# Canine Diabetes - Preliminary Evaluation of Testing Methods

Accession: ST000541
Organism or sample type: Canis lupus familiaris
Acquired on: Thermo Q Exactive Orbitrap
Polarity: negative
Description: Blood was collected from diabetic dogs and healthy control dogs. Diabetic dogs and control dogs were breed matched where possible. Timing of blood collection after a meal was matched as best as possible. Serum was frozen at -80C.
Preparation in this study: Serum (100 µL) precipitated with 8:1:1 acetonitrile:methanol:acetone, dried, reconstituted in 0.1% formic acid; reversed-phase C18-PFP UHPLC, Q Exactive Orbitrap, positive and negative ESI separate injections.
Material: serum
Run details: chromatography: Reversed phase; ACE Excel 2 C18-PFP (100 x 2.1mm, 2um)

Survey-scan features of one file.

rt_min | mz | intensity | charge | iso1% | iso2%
7.99 | 85.065 | 8.4e4 | - | - | -
7.99 | 191.027 | 8.0e4 | - | - | -
7.99 | 329.017 | 7.1e4 | - | - | -
8.00 | 227.129 | 4.0e5 | - | - | -
8.00 | 303.018 | 1.2e5 | - | - | -
8.00 | 302.070 | 9.6e4 | - | - | -
8.00 | 126.905 | 4.1e4 | - | - | -
8.00 | 215.056 | 3.6e4 | - | - | -
8.00 | 227.997 | 3.5e4 | - | - | -
8.01 | 160.842 | 4.0e5 | 1 | 3 | 92
8.01 | 218.997 | 3.5e5 | 1 | 8 | -
8.01 | 187.007 | 1.3e5 | - | - | -
8.01 | 164.836 | 1.2e5 | - | - | -
8.01 | 215.092 | 4.9e4 | - | - | -
8.03 | 266.897 | 3.9e5 | - | - | -
8.03 | 268.895 | 3.8e5 | 1 | 7 | -
8.03 | 181.051 | 2.5e5 | - | - | -
8.03 | 273.091 | 1.8e5 | - | - | -
8.03 | 164.072 | 8.9e4 | - | - | -
8.03 | 358.976 | 8.4e4 | - | - | -
8.03 | 364.992 | 5.6e4 | - | - | -
8.04 | 317.034 | 2.4e5 | - | - | -
8.04 | 240.085 | 2.2e5 | - | - | -
8.04 | 130.087 | 7.8e4 | - | - | -
8.04 | 371.098 | 5.6e4 | - | - | -
8.06 | 241.119 | 9.8e4 | - | - | -
8.06 | 258.992 | 6.5e4 | - | - | -
8.06 | 270.008 | 3.1e4 | - | - | -
8.07 | 160.040 | 7.8e4 | - | - | -
8.07 | 170.944 | 6.6e4 | - | - | -
8.07 | 197.963 | 6.3e4 | - | - | -
8.07 | 304.086 | 5.9e4 | - | - | -
8.09 | 167.038 | 3.8e5 | - | - | -
8.09 | 226.070 | 2.0e5 | - | - | -
8.09 | 164.102 | 8.9e4 | - | - | -
8.09 | 249.007 | 5.8e4 | - | - | -
8.10 | 261.088 | 1.1e5 | - | - | -
8.10 | 333.029 | 1.0e5 | - | - | -
8.10 | 127.077 | 9.6e4 | - | - | -
8.10 | 171.066 | 9.4e4 | - | - | -
8.10 | 239.057 | 6.1e4 | - | - | -
8.10 | 92.928 | 5.7e4 | - | - | -
8.10 | 253.057 | 5.4e4 | - | - | -
8.12 | 291.018 | 2.0e5 | - | - | -
8.12 | 263.023 | 8.0e4 | - | - | -
8.12 | 143.071 | 3.8e4 | - | - | -
8.12 | 188.093 | 3.2e4 | - | - | -
8.13 | 242.997 | 3.6e5 | 1 | 9 | -
8.13 | 153.019 | 1.9e5 | - | - | -
8.13 | 440.252 | 1.1e5 | - | - | -
8.13 | 129.976 | 8.2e4 | - | - | -
8.13 | 121.944 | 3.1e4 | - | - | -
8.13 | 255.087 | 3.1e4 | - | - | -
8.15 | 135.045 | 1.6e5 | - | - | -
8.15 | 156.895 | 3.1e4 | - | - | -
8.16 | 306.102 | 3.4e5 | 1 | 12 | -
8.16 | 269.064 | 1.5e5 | - | - | -
8.16 | 101.024 | 1.4e5 | - | - | -
8.16 | 256.976 | 5.0e4 | - | - | -
8.16 | 331.035 | 4.5e4 | - | - | -
8.16 | 328.083 | 3.5e4 | - | - | -
8.16 | 169.051 | 3.1e4 | - | - | -
8.17 | 163.044 | 1.7e5 | - | - | -
8.17 | 185.028 | 1.5e5 | - | - | -
8.17 | 277.002 | 1.2e5 | - | - | -
8.17 | 196.062 | 1.1e5 | - | - | -
8.17 | 233.007 | 8.3e4 | - | - | -
8.17 | 427.234 | 6.8e4 | - | - | -
8.17 | 213.077 | 5.1e4 | - | - | -
8.17 | 181.014 | 4.2e4 | - | - | -
8.17 | 316.947 | 3.1e4 | - | - | -
8.19 | 187.098 | 5.9e4 | - | - | -
8.21 | 298.905 | 2.5e5 | - | - | -
8.21 | 296.907 | 2.4e5 | - | - | -
8.22 | 258.992 | 2.3e5 | - | - | -
8.22 | 350.128 | 4.2e4 | - | - | -
8.23 | 269.961 | 4.2e5 | 1 | 9 | 37
8.23 | 425.012 | 3.5e5 | 1 | 18 | -
8.23 | 407.089 | 2.6e5 | - | - | -
8.23 | 470.070 | 2.5e5 | - | - | -
8.23 | 302.055 | 2.4e5 | - | - | -
8.23 | 158.847 | 2.2e5 | - | - | -
8.23 | 291.959 | 1.9e5 | - | - | -
8.23 | 132.045 | 1.8e5 | - | - | -
8.23 | 232.117 | 1.7e5 | - | - | -
8.23 | 230.056 | 1.6e5 | - | - | -
8.23 | 208.075 | 1.4e5 | - | - | -
8.23 | 170.833 | 1.3e5 | - | - | -
8.23 | 357.933 | 1.1e5 | - | - | -
8.23 | 323.980 | 1.1e5 | - | - | -
8.23 | 168.836 | 9.5e4 | - | - | -
8.23 | 79.955 | 9.0e4 | - | - | -
8.23 | 166.834 | 8.2e4 | - | - | -
8.23 | 308.073 | 7.3e4 | - | - | -
8.23 | 331.931 | 7.1e4 | - | - | -
8.23 | 163.839 | 7.1e4 | - | - | -
8.23 | 508.966 | 6.9e4 | - | - | -
8.23 | 80.964 | 6.6e4 | - | - | -
8.23 | 514.981 | 4.7e4 | - | - | -
8.23 | 187.860 | 4.1e4 | - | - | -
8.23 | 257.819 | 4.0e4 | - | - | -
8.23 | 197.808 | 3.2e4 | - | - | -
8.23 | 340.995 | 3.2e4 | - | - | -
8.23 | 238.859 | 3.1e4 | - | - | -
8.24 | 231.033 | 4.3e5 | 1 | 9 | -
8.24 | 347.977 | 3.4e5 | 1 | 15 | -
8.24 | 211.062 | 1.8e5 | - | - | -
8.24 | 170.871 | 1.6e5 | - | - | -
8.24 | 306.101 | 1.5e5 | - | - | -
8.24 | 409.947 | 1.5e5 | 1 | 18 | -
8.24 | 210.994 | 1.3e5 | - | - | -
8.24 | 172.868 | 9.1e4 | - | - | -
8.24 | 145.087 | 8.8e4 | - | - | -
8.24 | 172.830 | 8.7e4 | - | - | -
8.24 | 126.881 | 7.4e4 | - | - | -
8.24 | 229.108 | 5.8e4 | - | - | -
8.24 | 337.949 | 5.0e4 | - | - | -
8.24 | 128.878 | 5.0e4 | - | - | -
8.24 | 331.961 | 4.6e4 | - | - | -
8.24 | 124.955 | 4.4e4 | - | - | -
8.24 | 174.829 | 4.3e4 | - | - | -
8.24 | 415.965 | 3.9e4 | - | - | -
8.24 | 477.935 | 3.2e4 | - | - | -
8.26 | 158.082 | 3.7e5 | 1 | 7 | -
8.26 | 296.980 | 1.1e5 | - | - | -
8.26 | 301.039 | 5.6e4 | - | - | -
8.26 | 188.093 | 4.0e4 | - | - | -
8.27 | 230.997 | 4.3e5 | 1 | 8 | -
8.27 | 322.024 | 1.3e5 | - | - | -
8.27 | 74.024 | 9.7e4 | - | - | -
8.27 | 157.087 | 5.7e4 | - | - | -
8.27 | 223.064 | 4.9e4 | - | - | -
8.29 | 250.072 | 2.5e5 | - | - | -
8.29 | 371.135 | 6.9e4 | - | - | -
8.29 | 305.033 | 5.2e4 | - | - | -
8.29 | 203.083 | 4.7e4 | - | - | -
8.29 | 155.072 | 3.2e4 | - | - | -
8.30 | 211.025 | 6.0e4 | - | - | -
8.30 | 199.097 | 6.0e4 | - | - | -
8.30 | 185.028 | 4.1e4 | - | - | -
8.30 | 257.103 | 4.0e4 | - | - | -
8.32 | 263.023 | 3.2e5 | 1 | 9 | -
8.32 | 190.051 | 2.5e5 | 1 | 12 | -
8.32 | 242.013 | 1.9e5 | 1 | 9 | -
8.32 | 151.040 | 3.1e4 | - | - | -
8.33 | 247.119 | 2.3e5 | - | - | -
8.33 | 288.099 | 1.5e5 | - | - | -
8.33 | 325.090 | 1.2e5 | - | - | -
8.33 | 202.109 | 1.1e5 | - | - | -
8.33 | 313.000 | 3.9e4 | - | - | -
8.35 | 213.964 | 1.4e5 | - | - | -
8.35 | 164.957 | 1.1e5 | - | - | -
8.35 | 309.102 | 6.2e4 | - | - | -
8.35 | 203.002 | 4.5e4 | - | - | -
8.36 | 225.113 | 2.4e5 | - | - | -
8.36 | 308.117 | 8.3e4 | - | - | -
8.36 | 98.024 | 7.2e4 | - | - | -
8.36 | 372.901 | 3.8e4 | - | - | -
8.38 | 403.197 | 6.7e4 | - | - | -
8.38 | 530.279 | 5.0e4 | - | - | -
8.38 | 137.024 | 4.2e4 | - | - | -
8.38 | 154.899 | 4.2e4 | - | - | -
8.38 | 378.918 | 3.4e4 | - | - | -
8.41 | 129.976 | 8.8e4 | - | - | -
8.41 | 287.023 | 6.3e4 | - | - | -
8.41 | 185.082 | 5.4e4 | - | - | -
8.41 | 153.019 | 5.2e4 | - | - | -
8.41 | 215.092 | 4.3e4 | - | - | -
8.41 | 265.075 | 4.0e4 | - | - | -
8.42 | 203.083 | 2.1e5 | - | - | -
8.42 | 202.109 | 1.7e5 | - | - | -
8.42 | 176.072 | 1.2e5 | - | - | -
8.42 | 207.077 | 7.7e4 | - | - | -
8.42 | 217.108 | 7.4e4 | - | - | -
8.42 | 209.046 | 6.8e4 | - | - | -
8.42 | 132.082 | 6.1e4 | - | - | -
8.42 | 164.072 | 5.7e4 | - | - | -
8.42 | 226.928 | 4.2e4 | - | - | -
8.42 | 187.007 | 4.2e4 | - | - | -
8.42 | 271.070 | 3.9e4 | - | - | -
8.44 | 258.038 | 3.3e5 | - | - | -
8.44 | 146.061 | 1.8e5 | - | - | -
8.44 | 231.007 | 5.6e4 | - | - | -
8.44 | 144.046 | 4.4e4 | - | - | -
8.44 | 401.182 | 3.7e4 | - | - | -
8.45 | 314.883 | 4.2e5 | 1 | 7 | 5
8.45 | 334.028 | 2.1e5 | - | - | -
8.45 | 262.028 | 1.5e5 | - | - | -
8.45 | 340.045 | 1.2e5 | - | - | -
8.45 | 84.045 | 9.8e4 | - | - | -
8.45 | 220.065 | 9.3e4 | - | - | -
8.45 | 402.015 | 5.7e4 | - | - | -
8.45 | 347.134 | 5.0e4 | - | - | -
8.45 | 125.061 | 4.1e4 | - | - | -
8.45 | 326.025 | 4.1e4 | - | - | -
8.48 | 537.198 | 1.9e5 | - | - | -
8.48 | 259.028 | 7.3e4 | - | - | -
8.48 | 219.124 | 3.7e4 | - | - | -
8.49 | 233.043 | 2.4e5 | - | - | -
8.49 | 172.098 | 8.2e4 | - | - | -
8.49 | 481.265 | 3.5e4 | - | - | -
8.49 | 270.008 | 3.1e4 | - | - | -
8.50 | 164.836 | 3.6e5 | - | - | -
8.50 | 322.052 | 3.4e5 | - | - | -
8.50 | 290.041 | 3.2e5 | - | - | -
8.50 | 384.022 | 1.6e5 | - | - | -
8.50 | 257.934 | 1.6e5 | - | - | -
8.50 | 71.013 | 1.2e5 | - | - | -
8.50 | 362.041 | 1.1e5 | - | - | -
8.50 | 292.038 | 7.8e4 | - | - | -
8.50 | 158.847 | 7.3e4 | - | - | -
8.50 | 168.836 | 4.9e4 | - | - | -
8.50 | 166.833 | 4.5e4 | - | - | -
8.50 | 172.831 | 3.9e4 | - | - | -
8.50 | 187.861 | 3.3e4 | - | - | -
8.52 | 157.087 | 2.2e5 | - | - | -
8.52 | 243.033 | 8.5e4 | - | - | -
8.52 | 170.833 | 8.1e4 | - | - | -
8.52 | 128.878 | 6.9e4 | - | - | -
8.52 | 203.002 | 6.3e4 | - | - | -
8.52 | 310.039 | 4.7e4 | - | - | -
8.52 | 390.039 | 4.5e4 | - | - | -
8.53 | 361.223 | 1.2e5 | 1 | 21 | -
8.53 | 279.990 | 9.6e4 | - | - | -
8.53 | 530.279 | 7.1e4 | - | - | -
8.53 | 261.134 | 5.4e4 | - | - | -
8.53 | 167.035 | 4.2e4 | - | - | -
8.53 | 249.007 | 4.1e4 | - | - | -
8.53 | 236.056 | 3.5e4 | - | - | -
8.53 | 301.039 | 3.4e4 | - | - | -
8.55 | 107.050 | 2.6e5 | - | - | -
8.55 | 175.959 | 1.5e5 | - | - | -
8.55 | 219.027 | 9.1e4 | - | - | -
8.55 | 263.051 | 8.2e4 | - | - | -
8.55 | 318.102 | 7.1e4 | - | - | -
8.55 | 145.087 | 5.6e4 | - | - | -
8.55 | 365.137 | 3.3e4 | - | - | -
8.56 | 175.097 | 1.7e5 | 1 | 9 | -
8.56 | 257.034 | 1.1e5 | - | - | -
8.58 | 126.905 | 7.6e4 | - | - | -
8.58 | 412.881 | 4.5e4 | - | - | -
8.59 | 232.028 | 3.8e5 | 1 | 9 | -
8.59 | 375.112 | 3.4e5 | 1 | 19 | -
8.59 | 181.014 | 9.4e4 | - | - | -
8.59 | 190.051 | 8.7e4 | - | - | -
8.59 | 186.114 | 6.5e4 | - | - | -
8.59 | 283.119 | 6.3e4 | - | - | -
8.59 | 317.124 | 4.6e4 | - | - | -
8.59 | 166.051 | 4.2e4 | - | - | -
8.59 | 307.096 | 4.1e4 | - | - | -
8.59 | 193.035 | 3.9e4 | - | - | -
8.62 | 277.033 | 8.2e4 | - | - | -
8.62 | 136.040 | 6.3e4 | - | - | -
8.62 | 204.028 | 5.8e4 | - | - | -
8.62 | 347.135 | 3.8e4 | - | - | -
8.64 | 375.131 | 5.4e4 | - | - | -
8.65 | 344.081 | 9.0e4 | - | - | -
8.65 | 254.995 | 5.5e4 | - | - | -
8.65 | 401.182 | 4.2e4 | - | - | -
8.65 | 229.108 | 4.1e4 | - | - | -
8.66 | 260.054 | 1.0e5 | - | - | -
8.66 | 198.087 | 6.7e4 | - | - | -
8.66 | 384.076 | 5.5e4 | - | - | -
8.66 | 92.928 | 5.4e4 | - | - | -
8.66 | 320.886 | 4.3e4 | - | - | -
8.66 | 372.901 | 3.9e4 | - | - | -
8.68 | 346.097 | 1.5e5 | 1 | 14 | -
8.70 | 226.018 | 3.7e5 | 1 | 10 | 4
8.70 | 199.098 | 1.1e5 | - | - | -
8.70 | 239.997 | 5.5e4 | - | - | -
8.70 | 294.005 | 3.1e4 | - | - | -
8.71 | 190.051 | 1.0e5 | - | - | -
8.71 | 193.035 | 4.9e4 | - | - | -
8.71 | 429.211 | 3.9e4 | - | - | -
8.72 | 217.108 | 2.9e5 | - | - | -
8.72 | 248.096 | 2.1e5 | 1 | 11 | -
8.72 | 157.087 | 2.0e5 | 1 | 9 | -
8.72 | 428.092 | 1.7e5 | 1 | 24 | -
8.72 | 147.045 | 1.4e5 | - | - | -
8.72 | 223.014 | 1.2e5 | - | - | -
8.72 | 295.013 | 1.1e5 | - | - | -
8.72 | 192.030 | 7.5e4 | - | - | -
8.72 | 172.040 | 6.6e4 | 1 | 15 | -
8.72 | 261.134 | 6.4e4 | - | - | -
8.72 | 146.025 | 6.0e4 | - | - | -
8.72 | 301.030 | 5.8e4 | - | - | -
8.72 | 250.033 | 5.3e4 | - | - | -
8.72 | 239.091 | 4.9e4 | - | - | -
8.72 | 257.103 | 4.7e4 | - | - | -
8.72 | 119.050 | 4.6e4 | - | - | -
8.72 | 225.011 | 3.7e4 | - | - | -
8.72 | 176.952 | 3.7e4 | - | - | -
8.74 | 96.959 | 2.0e5 | - | - | -
8.74 | 387.202 | 8.4e4 | 1 | 23 | -
8.74 | 223.101 | 3.7e4 | - | - | -
8.75 | 330.980 | 2.0e5 | - | - | -
8.75 | 258.981 | 1.7e5 | 1 | 10 | 36
8.75 | 336.997 | 1.3e5 | - | - | -
8.75 | 79.957 | 1.0e5 | - | - | -
8.75 | 286.000 | 9.5e4 | - | - | -
8.75 | 330.102 | 7.6e4 | - | - | -
8.75 | 186.113 | 7.0e4 | - | - | -
8.75 | 127.076 | 6.8e4 | - | - | -
8.75 | 398.968 | 5.9e4 | - | - | -
8.75 | 239.054 | 5.4e4 | - | - | -
8.75 | 481.266 | 4.8e4 | - | - | -
8.75 | 346.953 | 4.3e4 | - | - | -
8.77 | 274.070 | 2.0e5 | - | - | -
8.77 | 176.960 | 6.1e4 | - | - | -
8.77 | 247.155 | 5.8e4 | - | - | -
8.77 | 279.045 | 4.1e4 | - | - | -
8.77 | 598.267 | 3.1e4 | - | - | -
8.78 | 166.924 | 1.6e5 | - | - | -
8.78 | 178.949 | 1.1e5 | - | - | -
8.78 | 154.974 | 5.9e4 | - | - | -
8.78 | 187.061 | 5.2e4 | - | - | -
8.78 | 227.092 | 3.0e4 | - | - | -
8.80 | 251.059 | 6.4e4 | - | - | -
8.80 | 291.091 | 5.7e4 | - | - | -
8.80 | 332.117 | 4.9e4 | - | - | -
8.80 | 308.117 | 3.1e4 | - | - | -
8.81 | 441.122 | 1.5e5 | - | - | -
8.81 | 310.931 | 1.2e5 | 1 | 8 | -
8.81 | 347.135 | 9.2e4 | 1 | 16 | -
8.81 | 305.161 | 5.6e4 | - | - | -
8.83 | 256.976 | 3.0e5 | 1 | 10 | -
8.84 | 93.008 | 8.3e4 | - | - | -
8.84 | 192.067 | 5.7e4 | - | - | -
8.84 | 235.101 | 3.5e4 | - | - | -
8.86 | 200.129 | 2.8e5 | - | - | -
8.86 | 207.012 | 1.6e5 | 1 | 12 | -
8.86 | 197.963 | 8.9e4 | - | - | -
8.86 | 201.113 | 8.7e4 | - | - | -
8.86 | 261.007 | 8.3e4 | - | - | -
8.86 | 225.077 | 6.4e4 | - | - | -
8.86 | 201.077 | 5.9e4 | - | - | -
8.87 | 180.973 | 4.0e5 | 1 | 4 | -
8.87 | 299.065 | 2.5e5 | - | - | -
8.87 | 135.045 | 2.2e5 | - | - | -
8.87 | 325.024 | 1.0e5 | - | - | -
8.87 | 396.110 | 6.0e4 | - | - | -
8.87 | 289.036 | 5.2e4 | - | - | -
8.87 | 259.118 | 4.9e4 | - | - | -
8.87 | 159.103 | 4.8e4 | - | - | -
8.87 | 203.002 | 4.6e4 | - | - | -
8.89 | 261.134 | 3.3e5 | - | - | -
8.89 | 175.097 | 2.4e5 | - | - | -
8.89 | 280.993 | 1.1e5 | - | - | -
8.89 | 282.991 | 1.1e5 | - | - | -
8.89 | 119.947 | 1.1e5 | - | - | -
8.89 | 189.113 | 5.3e4 | - | - | -
8.89 | 188.035 | 4.1e4 | - | - | -
8.90 | 236.093 | 3.3e5 | - | - | -
8.90 | 337.039 | 1.5e5 | 1 | 19 | -
8.90 | 162.020 | 1.0e5 | - | - | -
8.91 | 289.166 | 1.6e5 | - | - | -
8.91 | 165.019 | 1.0e5 | - | - | -
8.91 | 317.161 | 4.6e4 | - | - | -
8.91 | 362.226 | 3.7e4 | - | - | -
8.93 | 163.040 | 2.8e5 | - | - | -
8.93 | 514.284 | 2.3e5 | 1 | 30 | -
8.93 | 332.117 | 5.6e4 | - | - | -
8.95 | 179.035 | 5.6e4 | - | - | -
8.96 | 245.139 | 7.3e4 | 1 | 15 | -
8.96 | 151.040 | 5.6e4 | - | - | -
8.96 | 259.119 | 4.7e4 | - | - | -
8.96 | 94.925 | 4.5e4 | - | - | -
8.97 | 171.103 | 9.9e4 | - | - | -
8.97 | 530.279 | 8.9e4 | 1 | 28 | -
8.97 | 185.082 | 6.1e4 | - | - | -
8.97 | 189.113 | 5.3e4 | - | - | -
8.99 | 231.124 | 1.3e5 | - | - | -
8.99 | 92.025 | 9.2e4 | - | - | -
8.99 | 543.281 | 7.6e4 | - | - | -
8.99 | 215.092 | 7.3e4 | - | - | -
8.99 | 289.039 | 6.3e4 | - | - | -
8.99 | 229.018 | 5.8e4 | - | - | -
8.99 | 235.065 | 5.0e4 | - | - | -
8.99 | 229.108 | 4.2e4 | - | - | -
9.00 | 304.914 | 1.4e5 | - | - | -
9.00 | 429.211 | 6.4e4 | - | - | -
9.02 | 376.144 | 3.5e4 | - | - | -
9.03 | 203.129 | 1.5e5 | - | - | -
9.03 | 232.915 | 8.6e4 | - | - | -
9.03 | 170.944 | 7.4e4 | - | - | -
9.03 | 264.124 | 6.0e4 | - | - | -
9.05 | 244.059 | 2.5e5 | - | - | -
9.05 | 234.030 | 5.3e4 | - | - | -
9.05 | 306.030 | 4.9e4 | - | - | -
9.05 | 413.174 | 3.5e4 | - | - | -
9.05 | 423.203 | 3.4e4 | - | - | -
9.05 | 211.061 | 3.3e4 | - | - | -
9.06 | 93.007 | 7.4e4 | - | - | -
9.06 | 157.087 | 6.3e4 | - | - | -
9.06 | 413.254 | 5.6e4 | - | - | -
9.06 | 345.155 | 3.8e4 | - | - | -
9.08 | 453.177 | 1.7e5 | 1 | 22 | -
9.08 | 385.150 | 1.6e5 | - | - | -
9.08 | 199.098 | 1.0e5 | 1 | 12 | -
9.08 | 224.093 | 8.5e4 | - | - | -
